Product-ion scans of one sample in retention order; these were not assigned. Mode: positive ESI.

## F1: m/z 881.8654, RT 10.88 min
vs [above 50% of base peak] | 608.5623 607.5577 581.5410 580.5328 579.5276
s [15-50%] | 606.5533 605.5472 582.5437 578.5214 577.5157
m [4-15%] | 552.5059 551.5005
w [below 4%] | 878.9982 864.7997

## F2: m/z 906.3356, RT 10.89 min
vs [above 50% of base peak] | 607.5575 606.5519 605.5455 604.5376
s [15-50%] | 603.5346
m [4-15%] | 883.7711 633.5773 632.5692 609.5718 608.5692 578.5220 577.5178
w [below 4%] | 889.8140 888.8078 631.5653 579.5261

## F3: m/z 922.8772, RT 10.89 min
vs [above 50% of base peak] | 922.8726 607.5567 606.5522 605.5443 604.5364
s [15-50%] | 603.5323
m [4-15%] | 906.8364 633.5742 632.5652 609.5712 608.5673 579.5240 578.5200 577.5177 88.1126
w [below 4%] | 905.8359 631.5641 580.5374 576.5083 266.2549 265.2514

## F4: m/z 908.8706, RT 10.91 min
vs [above 50% of base peak] | 605.5472 603.5324
s [15-50%] | 609.5665 608.5623 607.5583 606.5464
m [4-15%] | 635.5885 634.5832 631.5638 604.5396 579.5254 578.5223 577.5185 575.5024 59.0627
w [below 4%] | 904.8309 891.8105 633.5770 610.5728 265.2526

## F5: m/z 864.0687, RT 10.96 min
vs [above 50% of base peak] | 590.5572 564.5424 563.5377
s [15-50%] | 846.8044 589.5542 578.5246 577.5161 478.3893
m [4-15%] | 861.0845 603.5319 591.5452 579.5292 429.3746
w [below 4%] | 861.0345 604.5291 575.5027 565.5317 478.3073

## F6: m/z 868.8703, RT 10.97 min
vs [above 50% of base peak] | 581.5397 580.5371
s [15-50%] | 579.5338

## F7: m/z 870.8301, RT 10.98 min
vs [above 50% of base peak] | 870.8298 581.5413 580.5380
s [15-50%] | 868.8212 583.5455 582.5445 579.5341

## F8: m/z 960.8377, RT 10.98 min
vs [above 50% of base peak] | 960.8346 943.8062 737.6415
s [15-50%] | 870.8301 582.5419 581.5411 543.4396
m [4-15%] | 871.7704 673.5167 645.5232 583.5471 580.5378 487.3766 415.3568 235.0963
w [below 4%] | 859.7447 858.7424 661.6042 579.5257 515.4452 441.3703 369.3521

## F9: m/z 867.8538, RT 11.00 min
vs [above 50% of base peak] | 580.5363 579.5336
w [below 4%] | 369.3511

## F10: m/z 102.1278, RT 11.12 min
vs [above 50% of base peak] | 102.1294
s [15-50%] | 60.0836 60.0471
w [below 4%] | 74.1008 58.0788 58.0671 53.0061

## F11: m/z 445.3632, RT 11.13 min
vs [above 50% of base peak] | 429.3726
s [15-50%] | 445.3676 165.0908
m [4-15%] | 413.2649 205.1212 191.1052
w [below 4%] | 428.3531 417.3770 401.3386 385.3414 373.3134 369.3638 303.2286 177.0908 163.1110 149.0968 139.0768

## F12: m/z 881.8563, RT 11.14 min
vs [above 50% of base peak] | 607.5655 580.5371 579.5342
s [15-50%] | 608.5698
m [4-15%] | 551.5010
w [below 4%] | 635.5958 552.5096

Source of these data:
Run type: pooled QC
Project: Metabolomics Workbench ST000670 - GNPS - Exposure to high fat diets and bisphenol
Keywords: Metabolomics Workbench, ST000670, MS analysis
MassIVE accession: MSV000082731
